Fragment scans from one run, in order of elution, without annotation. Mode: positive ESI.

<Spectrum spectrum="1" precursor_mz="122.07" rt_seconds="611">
<x>61.0398 62.0370 62.0430</x>
<I>1000 387 587</I>
</Spectrum>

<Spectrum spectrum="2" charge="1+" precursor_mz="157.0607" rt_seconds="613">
<x>81.0446 82.0525 83.0607 111.0553 157.0607</x>
<I>66 421 331 1000 301</I>
</Spectrum>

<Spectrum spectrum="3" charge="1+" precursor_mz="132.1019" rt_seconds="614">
<x>69.0335 87.0442 114.0910 132.1025</x>
<I>76 1000 351 520</I>
</Spectrum>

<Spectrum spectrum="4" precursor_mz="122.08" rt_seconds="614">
<x>61.0398 62.0371 62.0431</x>
<I>1000 405 521</I>
</Spectrum>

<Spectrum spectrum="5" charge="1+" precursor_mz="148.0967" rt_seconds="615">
<x>58.0652 62.0603 64.9275 87.0442 123.9648 124.9676 148.0971</x>
<I>358 376 247 1000 103 78 564</I>
</Spectrum>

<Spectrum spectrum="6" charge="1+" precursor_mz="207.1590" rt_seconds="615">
<x>55.0543 57.0702 89.0596 101.0964 124.0867 133.0858 151.0958 165.1130</x>
<I>77 322 1000 156 70 223 126 60</I>
</Spectrum>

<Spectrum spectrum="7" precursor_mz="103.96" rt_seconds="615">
<x>58.0656 63.0442 86.0596</x>
<I>1000 336 58</I>
</Spectrum>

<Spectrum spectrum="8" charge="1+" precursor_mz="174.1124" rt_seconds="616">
<x>55.0544 57.0339 57.0703 58.0652 67.0546 71.0730 82.0652 83.0492 84.0804 85.0644 111.0442 128.1071 129.0543 130.1220 174.1119</x>
<I>104 113 111 88 246 17 25 41 258 410 22 107 24 144 1000</I>
</Spectrum>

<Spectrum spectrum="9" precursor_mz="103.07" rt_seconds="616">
<x>61.0398 62.0371 62.0431</x>
<I>1000 307 447</I>
</Spectrum>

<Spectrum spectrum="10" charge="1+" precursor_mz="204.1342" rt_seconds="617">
<x>57.0452 70.0649 71.0493 71.0606 84.0809 88.0753 88.0871 99.0437 117.0546 134.0815 158.1284 173.0922 204.1330</x>
<I>131 37 370 334 17 35 39 30 38 121 256 17 1000</I>
</Spectrum>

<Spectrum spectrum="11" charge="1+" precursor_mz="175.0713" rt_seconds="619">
<x>61.0399 69.0338 70.0289 71.0130 74.0232 85.0286 87.0549 88.0394 97.0286 99.0072 115.0391 130.0501 133.0610 158.0454 175.0702</x>
<I>672 129 159 163 77 570 96 226 714 34 507 73 69 123 1000</I>
</Spectrum>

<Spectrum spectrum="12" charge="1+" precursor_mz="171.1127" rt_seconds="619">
<x>55.0543 57.0575 72.0445 84.0811 89.0707 108.0805 125.1077 171.1134</x>
<I>50 98 95 91 46 135 1000 896</I>
</Spectrum>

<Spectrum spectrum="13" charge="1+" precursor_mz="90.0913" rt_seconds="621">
<x>70.0650 72.0805 90.0913</x>
<I>115 1000 508</I>
</Spectrum>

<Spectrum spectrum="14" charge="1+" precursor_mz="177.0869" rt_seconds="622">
<x>70.0650 71.0492 88.0753 114.0553 131.0814 134.0816 160.0602</x>
<I>377 1000 57 69 120 50 71</I>
</Spectrum>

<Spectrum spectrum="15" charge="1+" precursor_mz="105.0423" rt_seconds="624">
<x>58.0655 59.0688</x>
<I>302 1000</I>
</Spectrum>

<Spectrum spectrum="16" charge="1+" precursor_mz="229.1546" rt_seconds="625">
<x>58.0655 60.0810 70.0649 96.0809 114.0552 132.0648 142.0865 229.1537</x>
<I>91 56 992 70 45 49 272 1000</I>
</Spectrum>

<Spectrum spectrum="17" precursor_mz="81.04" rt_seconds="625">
<x>53.9977 54.0343</x>
<I>261 1000</I>
</Spectrum>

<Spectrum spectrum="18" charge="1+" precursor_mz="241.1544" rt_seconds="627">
<x>58.0652 70.0651 84.0811 125.1077 128.1070 144.1029 171.1135 196.0966 241.1532</x>
<I>306 84 137 15 26 15 28 50 1000</I>
</Spectrum>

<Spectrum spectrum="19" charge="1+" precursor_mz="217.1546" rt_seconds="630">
<x>56.0499 67.0546 84.0804 85.0644 86.0961 126.0919 130.0855 130.1225 175.1449 217.1535</x>
<I>54 84 1000 41 56 42 113 65 104 964</I>
</Spectrum>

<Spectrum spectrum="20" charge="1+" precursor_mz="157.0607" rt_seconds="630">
<x>81.0447 82.0527 83.0601 111.0554 111.0909 157.0609</x>
<I>46 380 370 1000 43 306</I>
</Spectrum>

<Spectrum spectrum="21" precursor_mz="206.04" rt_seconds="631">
<x>104.0490 132.0450 178.0495 189.0734 206.0438</x>
<I>115 1000 972 136 884</I>
</Spectrum>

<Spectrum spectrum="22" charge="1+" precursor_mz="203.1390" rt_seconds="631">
<x>58.0655 72.0444 84.0809 98.0599 100.0754 112.1118 126.0917 129.1390 185.1288 203.1380</x>
<I>119 91 337 60 1000 381 124 328 43 436</I>
</Spectrum>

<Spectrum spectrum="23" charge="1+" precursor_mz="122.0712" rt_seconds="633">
<x>54.0342 68.0497 81.0447 95.0601 122.0716</x>
<I>48 74 102 1000 256</I>
</Spectrum>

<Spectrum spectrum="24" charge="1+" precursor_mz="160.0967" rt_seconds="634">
<x>58.0653 70.0649 82.0652 88.0754 102.0547 160.0967</x>
<I>158 21 12 210 18 1000</I>
</Spectrum>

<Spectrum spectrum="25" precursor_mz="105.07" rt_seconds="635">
<x>58.0655 59.0687 105.0739</x>
<I>346 1000 145</I>
</Spectrum>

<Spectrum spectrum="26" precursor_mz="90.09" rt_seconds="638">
<x>70.0650 72.0805 90.0912</x>
<I>101 1000 481</I>
</Spectrum>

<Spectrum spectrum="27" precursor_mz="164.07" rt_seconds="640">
<x>61.0109 73.0106 87.0442 100.0243 118.0349 119.0164 123.0405 147.0480 164.0715</x>
<I>727 128 237 542 368 413 81 1000 84</I>
</Spectrum>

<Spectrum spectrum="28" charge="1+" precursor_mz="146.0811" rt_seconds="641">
<x>67.0419 72.0806 82.0653 100.0755 104.0703 121.9656 124.0868 146.0804</x>
<I>41 42 710 1000 102 58 99 977</I>
</Spectrum>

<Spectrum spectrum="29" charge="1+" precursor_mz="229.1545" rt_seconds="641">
<x>58.0655 60.0810 70.0649 96.0808 132.0652 142.0865 169.0600 229.1533</x>
<I>78 53 1000 64 69 231 69 833</I>
</Spectrum>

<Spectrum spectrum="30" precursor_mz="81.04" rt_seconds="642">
<x>53.9977 54.0343</x>
<I>306 1000</I>
</Spectrum>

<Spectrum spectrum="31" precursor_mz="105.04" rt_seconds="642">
<x>58.0656 59.0625 59.0689</x>
<I>345 128 1000</I>
</Spectrum>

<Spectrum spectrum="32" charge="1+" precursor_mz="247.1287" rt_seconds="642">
<x>55.0543 56.0498 72.0806 76.1043 84.0445 98.9214 118.0860 124.0867 130.0502 132.0450 184.0966 206.0440 214.9337 230.1038 247.1299</x>
<I>228 98 916 50 1000 55 687 358 93 60 130 101 54 109 108</I>
</Spectrum>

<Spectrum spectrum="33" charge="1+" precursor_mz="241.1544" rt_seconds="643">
<x>58.0652 70.0651 84.0811 98.0960 128.1072 196.0958 241.1532</x>
<I>335 68 144 20 33 41 1000</I>
</Spectrum>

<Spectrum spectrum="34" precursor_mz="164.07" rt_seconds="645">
<x>61.0108 73.0106 87.0442 100.0241 101.0058 118.0348 119.0163 147.0478</x>
<I>672 141 252 148 87 105 349 1000</I>
</Spectrum>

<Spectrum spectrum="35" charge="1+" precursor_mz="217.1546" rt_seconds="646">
<x>56.0497 58.0655 67.0540 84.0811 86.0967 126.0916 130.0868 130.1220 175.1449 199.1446 217.1533</x>
<I>45 52 58 976 43 44 102 76 98 42 1000</I>
</Spectrum>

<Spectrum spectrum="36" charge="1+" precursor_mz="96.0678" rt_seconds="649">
<x>54.0342 55.0814 68.0496 81.0446 96.0683</x>
<I>152 72 537 218 1000</I>
</Spectrum>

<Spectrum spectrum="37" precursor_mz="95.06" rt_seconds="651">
<x>53.9978 54.0343 68.0498 95.0600</x>
<I>810 503 194 1000</I>
</Spectrum>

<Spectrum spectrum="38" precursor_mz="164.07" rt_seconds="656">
<x>61.0109 73.0106 87.0441 100.0241 101.0058 118.0348 119.0162 123.0405 147.0478 164.0714</x>
<I>611 117 258 458 84 317 343 60 1000 66</I>
</Spectrum>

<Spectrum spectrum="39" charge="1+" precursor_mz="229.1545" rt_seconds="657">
<x>58.0653 60.0812 70.0651 96.0810 114.0553 142.0866 229.1533</x>
<I>77 62 689 79 38 263 1000</I>
</Spectrum>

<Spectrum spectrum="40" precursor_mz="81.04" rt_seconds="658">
<x>53.9978 54.0343</x>
<I>300 1000</I>
</Spectrum>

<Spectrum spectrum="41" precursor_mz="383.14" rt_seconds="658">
<x>192.0650 193.1324 207.0880 214.0573 214.0903</x>
<I>120 75 250 1000 136</I>
</Spectrum>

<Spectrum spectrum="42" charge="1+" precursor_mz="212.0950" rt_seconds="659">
<x>53.0023 58.0652 59.0493 70.0649 72.0806 88.0753 90.0915 123.0109 168.0679 212.0958</x>
<I>18 150 32 11 125 37 79 135 41 1000</I>
</Spectrum>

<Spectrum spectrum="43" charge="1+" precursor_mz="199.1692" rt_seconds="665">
<x>53.0023 55.0545 69.0701 83.0858 111.1165</x>
<I>78 145 1000 52 694</I>
</Spectrum>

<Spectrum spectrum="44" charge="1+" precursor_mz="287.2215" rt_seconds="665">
<x>53.0027 55.0547 69.0701 111.1164 125.8690 128.9543 284.9211</x>
<I>95 178 992 1000 54 48 44</I>
</Spectrum>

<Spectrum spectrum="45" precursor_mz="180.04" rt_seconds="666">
<x>56.9652 97.9911 105.0335 116.0023 138.0663</x>
<I>1000 50 128 142 99</I>
</Spectrum>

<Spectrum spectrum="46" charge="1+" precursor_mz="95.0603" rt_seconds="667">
<x>53.9978 54.0343 68.0498 95.0600</x>
<I>879 581 211 1000</I>
</Spectrum>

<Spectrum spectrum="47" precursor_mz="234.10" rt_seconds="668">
<x>62.9290 144.9930 169.8712 187.8830 198.0747 210.8996</x>
<I>428 45 62 1000 89 437</I>
</Spectrum>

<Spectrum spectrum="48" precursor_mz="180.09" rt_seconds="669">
<x>56.0497 56.9651 97.9910 105.0334 116.0022 138.0658 156.0759 180.0887</x>
<I>39 976 55 137 94 175 87 1000</I>
</Spectrum>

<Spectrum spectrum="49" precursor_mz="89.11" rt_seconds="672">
<x>55.0547 57.0578 72.0444 72.0810</x>
<I>303 75 110 1000</I>
</Spectrum>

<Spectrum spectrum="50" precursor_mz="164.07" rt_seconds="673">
<x>60.0809 73.0104 82.0138 85.0278 91.0214 100.0241 105.0436 118.0347 119.0163 123.0405 141.0512 147.0479 164.0715</x>
<I>112 218 59 41 47 909 124 674 1000 141 49 457 119</I>
</Spectrum>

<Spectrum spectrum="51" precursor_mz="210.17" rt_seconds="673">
<x>59.0494 109.0504 117.0904 168.0762 169.0351 192.1256 193.1451</x>
<I>1000 45 313 65 80 66 55</I>
</Spectrum>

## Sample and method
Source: Homo sapiens
MS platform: Q Exactive
Material: urine
Extract: chloroform/methanol/water (1:3:1)
Smoking: NonSmoker
Method: pHILIC, Q Exactive, positive mode MS/MS
Clinical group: resistant hypertension patients
Title: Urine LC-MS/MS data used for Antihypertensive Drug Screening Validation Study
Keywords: urine, drug screening, metabolomics, antihypertensives, human, metabolism
